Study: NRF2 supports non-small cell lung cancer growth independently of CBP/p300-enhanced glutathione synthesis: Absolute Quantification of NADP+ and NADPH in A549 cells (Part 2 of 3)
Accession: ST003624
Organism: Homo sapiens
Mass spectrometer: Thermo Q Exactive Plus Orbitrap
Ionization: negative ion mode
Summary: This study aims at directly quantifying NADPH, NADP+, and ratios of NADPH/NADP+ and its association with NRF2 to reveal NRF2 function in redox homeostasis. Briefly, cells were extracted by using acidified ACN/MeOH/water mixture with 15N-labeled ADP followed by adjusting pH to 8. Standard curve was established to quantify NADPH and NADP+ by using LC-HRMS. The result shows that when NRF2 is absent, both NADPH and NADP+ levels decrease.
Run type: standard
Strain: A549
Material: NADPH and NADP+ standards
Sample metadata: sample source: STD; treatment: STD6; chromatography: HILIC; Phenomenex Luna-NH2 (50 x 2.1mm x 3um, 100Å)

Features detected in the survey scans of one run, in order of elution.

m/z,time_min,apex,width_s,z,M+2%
155.002,4.05,3.8e5,9,-,-
172.950,4.07,8.5e4,5,-,-
76.970,4.08,3.2e5,1,-,-
258.921,4.08,1.7e5,246,-,-
60.020,4.08,4.4e4,4,-,-
232.913,4.08,3.1e4,4,-,-
201.041,4.08,2.8e4,7,-,-
156.944,4.08,1.3e6,5,-,-
73.030,4.08,4.1e5,2,-,-
94.981,4.10,1.1e6,2,-,-
141.013,4.10,2.6e5,4,-,-
187.025,4.10,5.5e4,3,-,-
60.020,4.10,3.7e4,1,-,-
418.104,4.10,3.2e4,15,-,-
157.951,4.11,2.8e4,5,-,-
142.020,4.11,1.6e6,3,-,-
141.001,4.11,3.3e4,9,-,-
76.970,4.12,3.4e5,8,-,-
141.028,4.12,4.3e4,26,-,-
73.030,4.13,4.1e5,2,-,-
68.996,4.13,1.1e5,26,-,-
172.965,4.13,8.3e4,5,-,-
73.030,4.15,4.0e5,2,-,-
141.012,4.15,2.8e5,12,-,-
172.951,4.15,8.5e4,7,-,-
142.020,4.15,1.5e6,4,-,-
94.981,4.15,1.1e6,3,-,-
198.954,4.16,3.6e4,17,-,-
259.921,4.16,3.8e4,30,-,-
156.944,4.17,1.2e6,3,-,-
232.937,4.17,3.5e4,3,-,-
61.988,4.19,1.1e6,2,-,-
173.009,4.19,6.8e4,3,-,-
172.969,4.19,3.0e4,4,-,-
73.030,4.19,3.9e5,2,-,-
129.020,4.19,6.1e4,4,-,-
430.835,4.20,5.8e4,48,-,-
172.951,4.20,8.2e4,8,-,-
278.930,4.20,6.1e4,109,-,-
142.020,4.22,1.5e6,1,-,-
94.981,4.22,1.2e6,3,-,-
154.955,4.22,1.1e5,2,-,-
396.865,4.23,5.1e4,111,-,-
232.936,4.23,2.8e4,2,-,-
216.981,4.23,3.2e4,5,-,-
94.981,4.24,1.2e6,4,-,-
156.944,4.24,1.3e6,5,-,-
76.970,4.24,3.3e5,2,-,-
172.965,4.24,7.7e4,5,-,-
235.921,4.24,5.6e4,170,-,-
172.950,4.25,8.2e4,5,-,-
61.021,4.25,6.1e4,2,-,-
61.988,4.26,1.0e6,7,-,-
337.898,4.26,6.4e4,107,-,-
73.030,4.27,4.1e5,2,-,-
141.012,4.28,2.7e5,4,-,-
172.946,4.28,2.8e4,3,-,-
155.002,4.28,3.6e5,3,1,-
141.028,4.28,3.8e4,4,-,-
217.023,4.28,2.9e4,15,-,-
73.030,4.29,4.0e5,2,-,-
143.021,4.29,3.0e5,12,-,-
173.961,4.29,3.9e4,26,-,-
311.956,4.29,3.1e4,38,-,-
142.020,4.30,1.5e6,2,-,-
141.012,4.30,2.8e5,4,-,-
311.902,4.30,1.0e5,179,-,-
172.950,4.30,8.1e4,5,-,-
370.923,4.30,7.1e4,162,-,-
94.981,4.32,1.1e6,2,-,-
73.030,4.33,3.9e5,2,-,-
76.970,4.33,3.3e5,6,-,-
155.002,4.33,3.9e5,4,-,-
94.981,4.34,1.1e6,2,-,-
166.975,4.35,3.1e4,3,-,-
257.925,4.36,5.1e4,93,-,-
61.988,4.36,9.5e5,2,-,-
142.020,4.37,1.6e6,4,-,-
94.981,4.37,1.1e6,2,-,-
336.899,4.37,2.5e5,223,-,-
232.937,4.37,3.4e4,6,-,-
61.988,4.39,1.0e6,9,-,-
141.013,4.39,2.8e5,3,-,-
141.012,4.40,2.8e5,10,-,-
156.944,4.41,1.3e6,3,-,-
172.950,4.41,8.5e4,9,-,-
254.907,4.41,4.4e4,128,-,-
338.895,4.41,4.2e4,66,-,-
173.961,4.41,3.9e4,3,-,-
266.046,4.41,3.7e4,10,-,-
310.902,4.42,4.8e5,332,-,-
418.902,4.42,3.0e4,11,-,-
232.936,4.42,2.8e4,3,-,-
198.988,4.42,2.8e4,4,-,-
142.020,4.43,1.6e6,7,-,-
312.899,4.43,7.7e4,161,-,-
94.981,4.43,1.1e6,4,-,-
73.030,4.43,4.1e5,7,-,-
272.089,4.43,2.9e4,10,-,-
292.892,4.44,9.3e5,400,-,-
310.036,4.44,1.1e5,14,1,-
232.936,4.44,3.3e4,3,-,-
260.918,4.44,2.8e4,25,-,-
293.891,4.45,1.8e5,285,-,-
401.078,4.45,1.1e5,20,-,-
141.012,4.45,2.7e5,6,-,-
172.968,4.45,3.4e4,5,-,-
402.081,4.46,2.8e4,18,-,-
209.009,4.47,1.1e5,4,1,-
76.970,4.47,2.4e5,2,-,-
68.996,4.48,1.1e5,2,-,-
232.937,4.48,3.2e4,6,-,-
73.030,4.49,4.0e5,4,-,-
172.966,4.49,8.6e4,13,-,-
155.002,4.50,4.3e5,12,-,-
141.029,4.50,4.3e4,10,-,-
94.981,4.50,1.2e6,4,-,-
76.970,4.50,3.5e5,2,-,-
143.021,4.50,3.0e5,4,-,-
68.996,4.50,1.2e5,16,-,-
76.970,4.53,3.5e5,4,-,-
372.865,4.53,5.6e4,78,-,-
96.978,4.53,3.5e4,54,-,-
141.012,4.54,2.8e5,8,-,-
232.967,4.54,2.8e4,10,-,-
156.944,4.55,1.2e6,4,-,-
94.981,4.55,1.1e6,4,-,-
61.988,4.55,9.7e5,3,-,-
216.982,4.55,3.4e4,5,-,-
335.902,4.57,7.7e4,117,-,-
172.967,4.57,6.7e4,2,-,-
197.009,4.57,3.2e4,13,-,-
157.951,4.57,3.1e4,51,-,-
155.002,4.60,3.7e5,1,-,-
158.941,4.61,3.2e4,2,-,-
143.021,4.61,2.9e5,8,-,-
141.012,4.61,2.9e5,8,-,-
431.007,4.62,4.6e5,4,1,2
452.989,4.62,7.7e4,3,-,-
232.937,4.62,2.9e4,3,-,-
61.988,4.62,9.8e5,3,-,-
94.981,4.63,1.2e6,4,-,-
155.002,4.63,3.7e5,4,-,-
172.950,4.65,8.2e4,8,-,-
232.913,4.65,2.9e4,3,-,-
73.030,4.66,4.0e5,2,-,-
284.057,4.66,9.0e4,4,1,-
175.043,4.67,1.0e6,115,-,-
61.988,4.67,9.5e5,3,-,-
328.046,4.67,7.7e5,4,1,3
294.888,4.67,1.4e5,218,-,-
172.965,4.67,7.7e4,10,-,-
240.066,4.67,4.2e4,4,-,-
232.937,4.67,3.4e4,9,-,-
141.023,4.67,2.7e5,64,-,-
469.029,4.68,5.2e4,20,-,-
275.935,4.69,3.6e4,48,-,-
172.968,4.69,3.2e4,5,-,-
94.981,4.70,1.2e6,2,-,-
73.030,4.70,3.8e5,3,-,-
141.012,4.70,2.8e5,6,-,-
172.950,4.70,7.9e4,7,-,-
154.941,4.70,1.4e5,13,-,-
156.944,4.71,1.3e6,2,-,-
509.022,4.71,2.8e4,2,-,-
76.970,4.71,3.5e5,7,-,-
142.020,4.75,1.6e6,1,-,-
94.981,4.75,1.1e6,2,-,-
73.030,4.75,4.1e5,4,-,-
173.962,4.75,2.9e4,3,-,-
172.951,4.76,8.1e4,7,-,-
194.940,4.76,3.9e4,43,-,-
61.988,4.77,9.4e5,3,-,-
172.966,4.78,8.0e4,15,-,-
343.046,4.78,5.4e5,5,1,3
141.012,4.79,2.8e5,8,-,-
216.981,4.79,3.0e4,7,-,-
329.050,4.80,5.3e4,5,-,-
508.813,4.80,3.1e4,4,-,-
299.056,4.80,7.0e4,5,-,-
76.970,4.82,3.3e5,2,-,-
119.017,4.82,3.6e4,17,-,-
142.020,4.83,1.6e6,3,-,-
155.951,4.83,3.8e4,62,-,-
232.937,4.83,2.9e4,5,-,-
96.978,4.84,3.7e4,74,-,-
94.981,4.85,1.2e6,4,-,-
172.969,4.85,3.2e4,3,-,-
61.988,4.87,9.8e5,4,-,-
141.012,4.87,3.1e5,13,-,-
156.944,4.88,1.2e6,2,-,-
94.981,4.88,1.2e6,3,-,-
155.002,4.88,4.1e5,15,-,-
76.970,4.88,3.7e5,4,-,-
172.950,4.88,9.4e4,17,-,-
216.989,4.88,7.6e4,19,-,-
314.928,4.88,6.2e4,112,-,-
73.030,4.90,4.2e5,6,-,-
60.020,4.91,4.1e4,4,-,-
141.030,4.91,2.9e4,6,-,-
154.941,4.91,1.4e5,13,-,-
216.981,4.92,3.1e4,15,-,-
93.035,4.93,8.8e4,6,-,-
156.944,4.93,1.2e6,5,-,-
225.004,4.93,2.6e5,6,1,-
414.876,4.93,3.7e4,39,-,-
94.981,4.94,1.2e6,3,-,-
61.988,4.94,1.0e6,3,-,-
76.970,4.94,3.2e5,3,-,-
172.965,4.94,7.6e4,6,-,-
172.970,4.94,3.3e4,4,-,-
155.002,4.95,4.0e5,3,-,-
232.913,4.95,2.9e4,3,-,-
216.989,4.96,8.4e4,7,-,-
73.030,4.96,4.0e5,2,-,-
156.944,4.99,1.2e6,3,-,-
216.983,4.99,2.8e4,3,-,-
299.014,5.00,2.7e4,9,-,-
232.967,5.00,2.7e4,38,-,-
243.034,5.00,5.0e4,5,-,-
216.973,5.00,3.3e4,4,-,-
142.020,5.01,1.6e6,2,1,-
172.966,5.01,7.7e4,6,-,-
99.007,5.01,2.3e5,44,-,-
143.021,5.02,3.0e5,3,-,-
60.020,5.02,4.7e4,4,-,-
155.952,5.02,2.8e4,36,-,-
141.034,5.02,3.2e4,4,-,-
156.944,5.04,1.2e6,3,-,-
94.981,5.04,1.1e6,3,-,-
141.028,5.04,6.0e4,5,-,-
217.023,5.04,5.4e4,6,-,-
141.033,5.05,3.0e4,5,-,-
76.970,5.05,3.4e5,2,-,-
73.030,5.06,4.1e5,3,-,-
155.002,5.06,4.0e5,10,-,-
172.966,5.08,7.1e4,7,-,-
142.020,5.09,1.5e6,2,-,-
141.013,5.09,3.1e5,10,-,-
154.942,5.09,1.3e5,4,-,-
173.961,5.09,3.9e4,21,-,-
141.012,5.11,3.1e5,14,-,-
172.951,5.11,8.7e4,15,-,-
156.944,5.11,1.3e6,3,-,-
73.030,5.11,4.0e5,4,-,-
76.970,5.13,3.1e5,4,-,-
132.982,5.13,4.6e5,76,1,-
232.937,5.14,3.0e4,15,-,-
94.981,5.16,1.1e6,2,-,-
154.942,5.16,1.2e5,5,-,-
73.030,5.18,3.9e5,2,-,-
172.951,5.18,8.9e4,13,-,-
142.020,5.19,1.5e6,3,-,-
155.002,5.19,4.1e5,4,-,-
172.965,5.20,7.6e4,2,-,-
76.970,5.20,3.4e5,6,-,-
94.981,5.21,1.1e6,3,-,-
141.012,5.22,2.9e5,7,-,-
156.944,5.23,1.1e6,2,-,-
143.021,5.23,3.0e5,12,-,-
141.013,5.23,2.7e5,3,-,-
216.981,5.24,3.9e4,6,-,-
142.018,5.26,3.1e4,4,-,-
232.937,5.26,2.7e4,4,-,-
76.970,5.27,3.1e5,2,-,-
141.033,5.27,3.2e4,12,-,-
141.001,5.27,3.0e4,12,-,-
94.981,5.27,1.2e6,4,-,-
156.944,5.28,1.2e6,2,-,-
225.004,5.28,1.6e5,7,1,-
232.913,5.28,3.1e4,4,-,-
73.030,5.28,4.1e5,7,-,-
173.962,5.28,3.3e4,5,-,-
255.961,5.29,2.7e4,18,-,-
141.012,5.32,2.8e5,4,-,-
73.030,5.32,3.8e5,2,-,-
270.926,5.33,2.0e5,477,-,-
232.937,5.33,2.9e4,11,-,-
94.981,5.35,1.2e6,3,-,-
61.988,5.35,1.1e6,16,-,-
73.030,5.35,4.2e5,1,1,-
76.970,5.35,3.5e5,4,-,-
136.992,5.35,8.7e4,322,-,-
524.983,5.35,2.7e4,3,-,-
141.033,5.35,2.9e4,9,-,-
216.982,5.37,3.5e4,15,-,-
117.929,5.37,3.4e4,16,-,-
156.944,5.38,1.2e6,4,-,-
61.988,5.38,9.1e5,2,-,-
143.021,5.38,3.2e5,10,-,-
116.929,5.38,2.5e5,63,-,-
330.893,5.38,2.9e4,16,-,-
217.027,5.38,2.9e4,5,-,-
141.012,5.38,2.8e5,4,-,-
232.913,5.40,3.3e4,7,-,-
94.981,5.41,1.2e6,5,-,-
410.585,5.41,4.7e4,7,-,-
76.970,5.42,3.3e5,5,-,-
132.982,5.42,4.4e5,7,-,-
73.030,5.42,4.0e5,2,-,-
216.979,5.42,3.7e4,8,-,-
156.944,5.43,1.1e6,2,-,-
61.988,5.45,1.0e6,7,-,-
141.012,5.45,3.0e5,8,-,-
172.951,5.45,8.4e4,7,-,-
156.944,5.46,1.2e6,2,-,-
73.030,5.46,4.1e5,4,-,-
378.985,5.46,6.3e4,61,-,-
232.967,5.46,2.9e4,76,-,-
156.944,5.48,1.1e6,2,-,-
172.964,5.49,4.4e4,2,-,-
61.988,5.50,9.7e5,3,-,-
216.986,5.50,5.5e4,31,-,-
142.020,5.50,1.5e6,2,-,-
172.951,5.51,8.4e4,15,-,-
216.983,5.51,3.4e4,9,-,-
156.944,5.52,1.2e6,2,-,-
173.962,5.53,3.5e4,13,-,-
73.030,5.54,3.9e5,3,-,-
141.012,5.54,3.0e5,11,1,-
132.982,5.54,4.5e5,3,-,-
232.937,5.55,2.9e4,6,-,-
76.970,5.55,3.2e5,4,-,-
61.021,5.55,5.4e4,1,-,-
60.020,5.55,3.6e4,3,-,-
94.981,5.56,1.1e6,5,-,-
172.950,5.56,7.0e4,2,-,-
132.982,5.57,4.2e5,1,-,-
76.970,5.59,2.9e5,3,-,-
141.012,5.59,3.0e5,10,-,-
154.956,5.59,9.5e4,5,-,-
154.958,5.59,3.0e4,10,-,-
73.030,5.62,4.1e5,5,-,-
76.970,5.62,3.1e5,1,-,-
216.973,5.62,2.7e4,2,-,-
442.980,5.63,4.7e4,80,-,-
141.032,5.64,3.2e4,3,-,-
217.033,5.64,2.9e4,3,-,-
94.981,5.65,1.2e6,3,-,-
61.988,5.65,1.0e6,7,-,-
76.970,5.65,3.2e5,2,-,-
141.023,5.65,2.5e5,22,-,-
285.040,5.65,4.5e4,7,-,-
156.944,5.68,1.1e6,4,-,-
76.970,5.68,3.2e5,2,-,-
141.013,5.68,2.6e5,3,-,-
202.030,5.68,2.7e4,5,-,-
132.982,5.69,4.6e5,7,-,-
73.030,5.69,4.0e5,6,-,-
143.021,5.69,3.1e5,4,-,-
68.996,5.69,1.2e5,68,-,-
172.965,5.69,6.7e4,5,-,-
172.966,5.71,7.5e4,10,-,-
217.035,5.71,2.7e4,4,-,-
216.977,5.71,2.7e4,2,-,-
61.988,5.72,1.0e6,6,-,-
141.013,5.72,3.1e5,3,-,-
172.951,5.72,8.3e4,7,-,-
173.961,5.72,3.7e4,12,-,-
216.986,5.73,5.7e4,16,-,-
156.944,5.73,1.0e6,2,-,-
141.012,5.73,2.8e5,12,-,-
172.950,5.73,8.2e4,6,-,-
232.913,5.73,2.6e4,4,-,-
94.981,5.75,1.1e6,2,-,-
73.030,5.75,4.0e5,2,-,-
216.982,5.77,4.7e4,3,-,-
141.030,5.77,4.6e4,14,-,-
217.026,5.77,3.6e4,9,-,-
141.012,5.79,2.7e5,3,1,-
94.981,5.80,1.1e6,2,-,-
73.030,5.80,3.9e5,3,-,-
141.012,5.80,2.8e5,3,-,-
61.988,5.81,9.6e5,2,-,-
142.020,5.82,1.5e6,3,-,-
76.970,5.82,3.1e5,3,-,-
172.966,5.82,6.2e4,7,-,-
141.012,5.84,2.8e5,4,-,-
154.956,5.84,9.1e4,4,-,-
141.026,5.84,6.1e4,21,-,-
217.023,5.84,3.5e4,11,-,-
420.092,5.85,2.6e5,10,-,-
116.929,5.86,2.3e5,24,-,-
419.089,5.87,1.2e6,9,-,-
156.944,5.87,1.2e6,3,-,-
175.043,5.87,9.9e5,3,-,-
155.952,5.87,2.8e4,32,-,-
209.041,5.88,5.8e4,8,-,-
94.981,5.89,1.1e6,2,-,-
76.970,5.89,3.3e5,2,-,-
172.951,5.89,7.7e4,8,-,-
375.099,5.89,2.7e4,13,-,-
175.043,5.89,9.9e5,1,-,-
141.013,5.89,2.9e5,5,-,-
172.951,5.89,7.8e4,5,-,-
421.095,5.89,5.5e4,7,-,-
68.996,5.90,1.0e5,1,-,-
216.986,5.90,6.2e4,24,-,-
61.988,5.91,9.8e5,5,-,-
73.030,5.92,4.0e5,4,-,-
